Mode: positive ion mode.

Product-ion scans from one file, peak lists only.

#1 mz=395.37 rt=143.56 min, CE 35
277.00 16
306.76 17
318.96 61
322.84 33
335.03 34
338.67 45
342.39 17
350.88 100
351.92 33
352.88 22
353.89 47
366.77 30
368.01 29
368.86 27
371.90 59
376.82 91
377.81 29
385.88 54

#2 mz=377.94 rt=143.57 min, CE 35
247.82 24
265.73 20
304.99 22
305.86 30
317.97 30
319.66 24
321.10 20
321.94 72
333.02 57
333.86 91
334.89 29
337.35 21
351.80 26
352.67 22
354.86 23
359.65 65
368.74 20
377.79 100

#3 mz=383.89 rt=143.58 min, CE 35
293.16 20
308.03 11
312.08 16
312.85 12
327.17 17
339.10 19
339.97 31
341.00 14
342.22 24
355.34 11
356.93 14
357.92 21
359.04 13
359.90 20
365.42 30
366.05 35
374.18 16
383.66 100

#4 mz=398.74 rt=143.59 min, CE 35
323.11 41
325.08 31
326.07 25
338.08 37
342.09 27
353.98 39
354.96 47
355.92 24
356.87 46
370.01 25
372.90 23
373.98 21
374.80 34
375.76 19
379.90 100
381.04 32
382.97 34
398.78 93

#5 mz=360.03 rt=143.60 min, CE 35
287.89 18
288.85 13
300.10 15
301.02 16
302.09 19
315.75 80
316.93 29
318.90 29
331.68 21
333.79 32
334.86 18
335.94 16
336.83 40
341.39 28
342.09 49
350.70 16
353.01 16
359.75 100

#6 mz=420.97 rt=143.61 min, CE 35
330.78 56
331.94 97
348.93 23
349.84 40
363.04 24
364.98 21
376.99 54
377.94 34
379.87 37
394.81 28
395.73 23
397.87 38
402.14 32
403.00 55
405.97 22
410.64 20
411.77 26
420.74 100

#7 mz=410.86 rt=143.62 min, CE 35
292.01 37
320.86 69
335.98 47
337.91 24
338.87 24
349.97 39
353.94 27
366.17 39
366.89 62
367.90 100
369.06 23
369.89 25
384.94 39
385.75 56
392.08 52
392.96 51
395.37 27
410.94 82

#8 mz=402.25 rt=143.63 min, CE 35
312.01 19
328.16 23
333.82 23
338.05 19
341.97 25
342.99 27
345.97 19
357.95 91
358.87 41
360.08 32
360.99 64
367.21 18
375.99 37
378.19 21
378.86 100
383.96 96
386.91 26
390.08 37

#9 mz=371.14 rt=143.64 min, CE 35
296.84 8
300.93 10
311.08 7
327.03 28
328.05 16
329.56 22
343.06 10
344.16 6
344.88 13
345.82 11
346.96 8
347.87 25
352.98 37
355.05 100
356.12 7
361.77 10
367.73 7
370.95 72

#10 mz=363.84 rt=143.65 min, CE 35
247.04 15
304.21 15
305.02 16
306.03 22
318.97 64
319.84 100
321.93 20
335.79 15
337.80 26
338.79 17
339.80 24
340.86 16
345.09 22
345.98 32
349.87 10
354.51 14
357.87 12
363.83 71

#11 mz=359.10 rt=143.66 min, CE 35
245.20 12
284.97 10
285.92 10
286.89 13
287.92 13
288.94 16
314.85 40
315.91 25
317.90 31
318.91 11
331.02 15
332.91 16
335.18 17
335.83 51
341.02 47
347.54 10
353.50 19
358.72 100

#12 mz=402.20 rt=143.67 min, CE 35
293.90 17
327.95 24
329.00 36
329.89 26
339.87 22
342.14 19
342.98 24
345.25 17
357.93 50
358.77 29
359.83 23
360.83 51
375.78 19
376.78 25
377.97 32
378.87 51
383.88 100
392.97 26

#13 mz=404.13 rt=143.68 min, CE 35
269.90 18
275.87 25
313.98 17
330.01 19
331.93 32
333.07 23
340.09 23
346.19 21
354.93 18
359.90 86
360.97 46
361.97 27
362.92 78
380.51 73
385.95 100
394.62 21
395.50 17
397.51 24

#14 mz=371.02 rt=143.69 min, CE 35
282.60 9
296.85 10
299.23 10
300.14 15
312.54 12
313.98 8
326.92 31
327.95 13
329.07 10
329.90 17
342.95 9
344.69 14
347.84 21
352.89 47
354.96 66
360.74 12
365.97 9
370.70 100

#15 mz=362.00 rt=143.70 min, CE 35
245.03 17
271.98 15
272.95 15
289.07 19
291.02 16
303.90 22
306.06 18
316.86 32
317.93 100
318.94 38
319.93 25
320.75 21
334.57 21
335.65 29
338.76 33
343.83 24
356.79 22
361.66 93

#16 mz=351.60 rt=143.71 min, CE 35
275.16 32
277.02 15
279.01 19
282.12 17
290.89 16
294.96 16
306.81 69
307.80 63
308.81 16
309.93 61
324.10 36
324.99 23
325.81 21
327.78 100
328.71 17
333.00 50
341.65 20
351.93 22

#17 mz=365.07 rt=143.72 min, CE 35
275.08 17
292.07 14
292.89 15
295.85 11
307.81 22
320.88 72
321.87 38
323.27 17
323.94 10
336.85 26
338.85 22
339.84 18
341.79 21
346.82 47
353.71 13
354.73 13
356.17 13
364.88 100

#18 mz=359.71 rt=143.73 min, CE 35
243.03 28
271.09 41
286.97 36
288.94 45
301.18 33
315.01 68
315.86 66
316.76 49
317.83 74
318.97 38
330.92 27
333.69 28
334.79 32
335.82 81
336.79 28
340.95 100
341.87 60
359.91 54

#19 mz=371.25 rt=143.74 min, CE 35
326.89 9
328.00 6
329.90 7
344.76 5
347.79 9
352.95 13
355.04 100

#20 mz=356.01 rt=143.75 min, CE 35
267.05 22
267.99 29
270.02 14
284.96 83
285.90 100
295.95 12
311.92 36
312.80 18
313.89 12
314.84 17
329.50 27
330.72 14
332.03 11
332.77 23
337.95 28
345.84 14
346.53 13
355.84 89

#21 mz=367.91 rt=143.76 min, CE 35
277.96 12
279.81 13
293.88 14
297.88 24
309.00 21
310.51 17
323.90 42
324.90 18
326.11 33
326.88 12
340.88 14
341.83 20
343.84 21
344.77 21
349.51 54
355.05 13
362.95 17
367.75 100

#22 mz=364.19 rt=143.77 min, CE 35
287.72 14
289.89 32
290.84 14
291.78 20
293.85 16
303.88 13
305.06 17
306.04 28
307.13 19
318.94 40
319.87 100
320.80 39
321.89 14
322.86 36
335.88 35
337.82 30
340.79 27
345.87 44

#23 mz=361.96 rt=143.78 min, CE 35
244.90 15
287.99 15
289.97 21
294.83 13
297.91 17
304.02 14
316.81 25
317.84 100
318.93 41
319.79 21
320.88 24
334.88 15
335.70 24
336.62 23
338.69 25
343.35 23
344.09 36
361.89 74

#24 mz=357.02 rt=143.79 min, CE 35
266.99 13
268.97 20
284.71 27
286.11 32
286.91 61
300.80 14
311.50 16
312.87 38
313.88 20
315.48 14
330.12 12
330.89 9
333.06 11
333.78 23
338.84 31
345.11 10
347.86 9
356.71 100

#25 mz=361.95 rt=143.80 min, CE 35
245.21 23
287.98 33
289.95 28
297.71 22
304.00 27
305.89 33
317.08 67
317.92 100
318.89 44
319.95 23
321.00 42
334.70 25
335.73 55
336.70 21
343.34 25
344.05 48
356.49 26
361.94 85

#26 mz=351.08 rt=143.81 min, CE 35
274.95 32
277.03 17
278.81 16
290.96 18
295.01 23
295.96 17
306.83 87
307.68 29
308.94 18
309.91 44
322.82 26
323.83 21
324.90 29
325.86 21
327.87 100
332.90 76
349.03 16
350.83 89

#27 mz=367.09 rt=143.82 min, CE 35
279.89 11
295.99 13
309.65 14
310.83 10
322.87 44
323.96 15
324.83 8
326.03 21
340.89 16
342.28 13
343.73 35
348.95 46
357.37 12
359.06 9
361.58 15
363.11 12
364.21 9
366.77 100

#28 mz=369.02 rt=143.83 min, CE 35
280.97 13
298.97 19
311.23 15
323.98 13
324.97 35
326.06 13
327.00 27
327.88 21
342.32 19
342.95 14
343.91 13
344.70 18
345.78 42
350.33 21
350.98 41
358.63 16
363.64 15
368.85 100

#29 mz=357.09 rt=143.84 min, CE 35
266.79 13
268.98 25
283.16 12
285.05 18
285.89 21
286.93 90
312.78 36
313.84 15
315.73 22
328.79 18
330.79 24
333.78 24
338.94 47
341.09 13
347.02 16
347.76 12
354.07 15
356.73 100

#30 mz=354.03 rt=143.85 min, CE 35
281.98 18
283.18 27
294.09 23
309.88 38
310.88 21
312.01 15
312.89 27
327.13 14
327.81 26
328.81 34
329.91 15
330.92 37
335.24 16
335.94 69
337.10 13
344.78 26
351.28 20
353.70 100

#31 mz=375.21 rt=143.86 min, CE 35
301.08 15
301.99 22
303.06 16
314.06 16
316.05 19
318.97 15
330.74 100
331.86 44
332.87 23
333.87 72
347.07 28
348.95 23
350.92 23
351.69 81
356.85 44
358.88 18
369.38 18
372.64 15

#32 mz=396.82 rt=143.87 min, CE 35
277.89 44
319.11 11
321.25 47
321.98 71
323.03 11
325.01 11
339.13 12
339.90 100
340.82 10
352.15 18
352.91 26
354.02 10
355.04 30
368.07 11
372.79 13
377.91 28
378.94 23
396.84 44

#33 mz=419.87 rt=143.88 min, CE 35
274.66 51
329.86 29
346.28 25
347.04 38
348.04 31
359.07 28
360.05 27
375.18 24
375.90 52
377.02 24
379.01 39
392.83 24
393.80 38
396.15 42
396.99 38
400.96 67
402.10 68
419.86 100

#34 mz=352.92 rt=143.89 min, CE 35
282.15 100
283.19 20
294.99 17
296.16 17
307.98 18
308.81 51
311.03 28
312.00 30
324.82 24
326.13 18
327.97 23
328.81 24
329.89 47
334.12 47
335.00 59
347.35 19
349.09 18
352.99 78

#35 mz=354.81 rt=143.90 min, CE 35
267.04 33
269.07 8
284.91 100
292.92 5
295.16 5
310.31 7
311.01 19
313.08 5
326.81 7
328.10 7
328.81 6
330.00 5
330.89 7
336.00 7
337.00 10
339.00 8
344.87 10
354.80 29

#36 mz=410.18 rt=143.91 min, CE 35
291.99 31
320.74 54
335.83 54
337.27 30
338.23 25
338.96 36
350.08 32
352.07 26
353.48 47
365.83 90
366.82 79
368.89 31
383.64 30
384.69 28
386.01 23
386.80 30
391.91 91
409.85 100

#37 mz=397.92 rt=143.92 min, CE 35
278.98 30
310.13 21
320.73 18
322.00 18
323.06 22
326.85 22
338.32 21
339.82 26
340.79 35
353.91 42
354.92 19
356.10 80
373.87 37
374.86 21
379.15 34
379.96 47
382.84 24
397.73 100

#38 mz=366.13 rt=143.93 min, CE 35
255.92 15
291.75 18
293.87 17
305.88 17
320.80 16
321.88 56
324.78 27
325.85 17
337.96 21
339.85 41
340.99 24
342.84 16
347.22 18
347.88 44
350.92 21
356.89 16
363.23 16
365.81 100

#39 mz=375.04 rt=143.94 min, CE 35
257.05 14
300.92 21
304.03 14
304.93 14
316.19 23
329.96 23
330.90 56
331.81 34
333.12 22
333.93 45
348.82 25
349.66 14
351.77 67
352.74 17
356.85 80
363.13 19
365.60 14
374.70 100

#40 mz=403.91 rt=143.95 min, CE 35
330.90 35
331.93 21
333.04 20
345.87 18
359.17 22
360.05 30
360.90 17
361.87 27
362.90 39
375.65 21
377.97 23
378.89 17
379.84 25
380.86 33
385.15 28
386.02 46
394.66 29
403.77 100

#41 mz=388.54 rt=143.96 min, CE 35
314.02 30
314.90 23
315.88 58
316.91 29
328.06 33
329.06 29
330.08 26
344.03 78
345.07 41
345.94 31
346.87 61
361.06 25
362.83 31
364.01 26
364.78 87
369.98 100
370.98 66
378.75 33

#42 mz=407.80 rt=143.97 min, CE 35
316.85 16
317.87 100
335.38 39
336.51 12
347.99 14
348.73 16
362.88 15
363.82 26
364.83 17
365.94 19
366.81 14
380.00 27
383.55 16
388.98 38
389.83 22
397.88 14
402.72 13
407.80 48

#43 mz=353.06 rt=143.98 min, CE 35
277.02 13
281.00 20
282.12 100
283.06 14
290.95 16
308.78 52
309.99 18
311.83 38
324.70 16
326.90 33
328.99 19
329.90 71
334.16 18
335.09 44
341.12 15
342.31 23
343.25 17
352.81 77

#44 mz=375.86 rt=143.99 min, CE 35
246.84 49
256.92 43
302.27 40
302.95 46
316.13 100
331.00 83
331.95 97
333.86 58
334.99 39
347.97 38
349.49 41
351.81 53
352.78 62
357.14 45
357.98 66
359.12 60
366.57 43
376.05 60

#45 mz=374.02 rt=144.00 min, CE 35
300.98 18
302.13 26
303.17 16
314.08 18
328.76 19
329.91 47
330.97 28
332.94 29
346.02 14
347.90 25
350.71 52
355.15 13
355.91 42
357.04 26
358.14 12
363.83 13
364.72 30
373.87 100

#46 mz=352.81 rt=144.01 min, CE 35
281.01 10
282.13 100
283.14 14
292.07 8
293.98 8
307.67 16
308.93 29
309.95 12
311.10 25
311.89 13
326.79 17
328.63 16
329.81 35
334.23 47
342.65 9
347.83 11
349.94 10
352.87 32

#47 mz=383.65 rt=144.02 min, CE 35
292.99 44
310.95 18
311.99 17
322.94 17
326.93 34
328.04 24
338.94 28
339.95 28
340.97 34
342.08 61
354.97 21
355.95 18
357.97 23
359.76 61
360.64 17
364.98 100
365.98 41
383.87 91

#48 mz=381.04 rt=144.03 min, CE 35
262.55 13
291.07 28
308.85 12
323.96 12
325.04 12
336.25 12
337.04 39
337.85 12
339.20 17
340.03 17
352.73 17
354.87 29
357.30 19
357.99 16
362.88 66
368.89 12
371.71 15
380.86 100

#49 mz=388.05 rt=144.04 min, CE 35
271.12 20
313.49 21
315.95 29
327.99 18
328.95 20
330.04 17
331.30 19
343.90 51
344.74 16
346.21 41
346.84 47
360.06 23
361.74 32
364.09 32
365.01 31
369.72 80
372.87 20
387.81 100

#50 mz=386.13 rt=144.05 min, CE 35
268.17 10
270.11 12
275.75 11
298.12 10
312.04 9
316.06 10
321.99 9
329.11 24
341.84 50
342.92 11
345.13 12
358.95 11
359.84 15
360.74 17
362.78 33
368.10 52
376.66 15
385.83 100

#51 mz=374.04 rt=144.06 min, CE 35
299.93 20
311.38 19
313.55 19
316.10 21
329.25 35
329.99 78
330.98 23
331.78 23
332.89 32
345.85 26
347.78 25
350.72 83
355.79 100
356.97 38
357.96 22
364.17 28
364.91 22
373.89 98

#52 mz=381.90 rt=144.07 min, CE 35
291.05 56
296.96 15
308.02 23
310.64 16
318.23 23
322.77 16
325.00 34
337.08 17
337.88 44
339.17 23
340.14 33
340.92 18
358.01 20
358.86 17
363.19 20
364.02 52
372.17 17
381.86 100

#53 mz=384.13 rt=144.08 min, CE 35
310.00 8
310.92 10
311.82 9
324.05 14
327.79 8
338.76 7
339.94 34
340.92 17
342.88 10
356.80 7
357.76 10
358.93 9
360.84 20
365.88 32
372.38 8
374.87 22
375.60 7
383.79 100

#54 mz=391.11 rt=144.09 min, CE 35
260.48 12
263.18 11
317.84 12
319.00 13
321.68 13
330.96 11
332.15 11
346.82 42
347.80 31
348.83 13
349.92 40
362.87 10
364.60 11
365.79 13
367.75 24
372.98 35
381.95 10
390.79 100

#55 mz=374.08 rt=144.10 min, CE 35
299.96 13
301.90 18
316.07 15
317.92 16
329.20 28
329.94 62
331.26 24
332.13 14
332.91 18
345.94 13
347.94 12
348.81 20
350.10 12
350.79 47
355.22 13
356.04 42
364.74 25
373.71 100

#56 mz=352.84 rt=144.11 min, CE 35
282.21 100
283.24 16
307.94 21
308.82 30
309.74 18
311.14 28
312.02 23
324.79 24
326.77 21
327.72 18
328.87 35
329.78 43
334.11 43
335.02 36
343.39 20
345.02 12
349.58 12
352.78 60

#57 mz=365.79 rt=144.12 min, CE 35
245.05 28
290.96 27
291.92 30
292.99 24
295.92 30
306.01 35
307.16 24
321.15 51
321.88 78
322.94 41
323.91 46
339.83 36
340.77 23
341.82 39
342.84 28
346.94 63
347.99 55
365.94 100

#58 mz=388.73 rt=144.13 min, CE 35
315.03 36
316.02 23
317.14 32
320.88 24
328.10 34
329.04 31
343.93 45
344.80 50
345.98 38
346.75 61
347.96 46
361.92 25
362.90 40
364.78 76
370.10 100
371.20 93
379.27 23
388.74 74

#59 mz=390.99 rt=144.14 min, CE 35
273.91 14
300.90 12
316.97 14
318.15 39
318.94 13
320.59 15
330.07 14
331.17 16
345.95 14
346.90 59
347.87 22
349.92 43
362.91 14
364.81 15
367.07 17
367.90 36
372.79 75
390.64 100

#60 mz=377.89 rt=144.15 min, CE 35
301.10 31
305.10 27
306.01 26
318.18 22
318.96 24
322.04 89
332.77 56
333.76 100
334.90 37
335.79 25
351.74 46
353.97 22
354.82 38
359.11 27
359.99 63
368.55 22
372.81 21
377.92 98

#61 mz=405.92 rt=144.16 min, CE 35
315.84 24
317.01 20
331.95 20
334.12 40
346.05 25
361.02 24
361.95 67
362.94 45
363.91 35
365.00 41
378.79 18
379.76 18
382.82 39
387.30 46
388.09 34
396.59 19
403.86 24
405.98 100

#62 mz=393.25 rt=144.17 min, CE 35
280.97 14
302.95 19
319.01 22
320.31 27
321.89 16
334.88 17
335.91 14
336.90 22
348.87 53
349.90 38
351.85 31
364.83 17
366.64 25
367.83 30
369.70 31
374.96 48
383.49 20
392.91 100

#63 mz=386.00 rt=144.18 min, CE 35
298.00 8
310.08 9
311.06 11
313.80 8
315.88 8
329.02 11
340.80 17
341.87 36
342.82 11
343.96 11
344.97 15
359.60 9
360.78 12
362.11 15
362.90 18
368.01 31
376.97 11
385.63 100

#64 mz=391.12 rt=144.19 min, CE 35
148.96 13
300.76 10
316.76 16
317.94 16
318.87 13
346.20 11
346.98 50
347.84 22
348.80 9
349.88 29
362.72 15
364.35 26
365.78 15
367.62 39
371.74 9
372.97 52
385.25 9
390.78 100

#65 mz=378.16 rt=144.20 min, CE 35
247.97 19
265.82 21
304.03 21
305.90 17
319.65 14
322.09 95
332.92 19
333.87 76
334.91 23
336.84 32
349.63 21
350.76 14
351.79 23
352.78 17
354.73 17
359.74 66
368.68 13
377.82 100

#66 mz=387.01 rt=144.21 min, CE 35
270.13 11
297.02 12
310.44 11
313.13 14
314.99 14
318.88 11
327.09 13
329.94 14
342.38 13
343.02 37
345.78 30
360.92 25
361.86 22
363.11 18
363.95 19
368.88 49
377.90 19
386.70 100

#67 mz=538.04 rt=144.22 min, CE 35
281.01 30
282.14 29
283.09 13
298.05 5
298.80 39
299.84 40
300.90 16
416.07 6
417.09 5
519.98 100
520.92 39

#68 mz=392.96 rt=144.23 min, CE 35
148.97 100
149.97 39
166.95 22
278.94 20
279.95 39
302.75 30
320.21 29
332.67 21
336.18 22
347.99 20
348.90 34
351.94 28
366.83 21
369.77 19
374.02 20
375.01 22
383.54 19
393.11 31

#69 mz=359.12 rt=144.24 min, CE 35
271.10 17
286.93 14
288.97 30
298.92 24
300.10 19
314.79 38
316.02 25
316.98 11
317.82 33
330.85 11
332.64 17
333.59 16
335.62 39
341.00 41
345.41 13
353.35 18
355.44 10
358.74 100

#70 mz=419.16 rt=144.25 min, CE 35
274.70 79
292.78 70
329.92 69
345.01 46
346.05 40
374.95 70
375.75 52
376.80 42
377.82 63
393.15 43
393.95 38
395.09 43
395.87 65
400.89 91
401.82 38
409.91 43
415.01 47
418.96 100

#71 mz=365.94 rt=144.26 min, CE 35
275.90 20
293.93 30
295.87 16
306.99 16
309.00 22
321.33 32
322.00 58
323.04 24
324.12 17
324.87 21
337.85 18
339.88 52
340.92 20
342.25 25
347.90 60
353.31 16
363.54 36
365.69 100

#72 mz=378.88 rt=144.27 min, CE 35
248.08 22
267.05 20
307.89 31
319.03 32
321.99 100
323.00 86
334.09 59
334.92 62
335.80 38
336.93 24
350.83 23
352.97 29
355.04 20
355.80 25
360.19 29
360.89 40
369.76 19
378.87 72

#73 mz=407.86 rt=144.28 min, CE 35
317.93 100
318.85 20
334.86 12
335.70 43
337.17 13
346.20 11
351.09 12
364.04 22
364.94 14
365.90 15
366.85 14
378.93 11
379.86 24
382.63 11
383.81 14
389.07 16
389.96 26
407.88 40

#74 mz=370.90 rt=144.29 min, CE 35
296.62 19
310.09 31
310.97 17
326.21 18
326.99 37
328.18 13
329.20 21
329.95 14
345.01 18
347.21 19
347.86 37
352.11 16
352.94 35
354.61 19
355.27 35
361.11 22
364.37 14
370.53 100
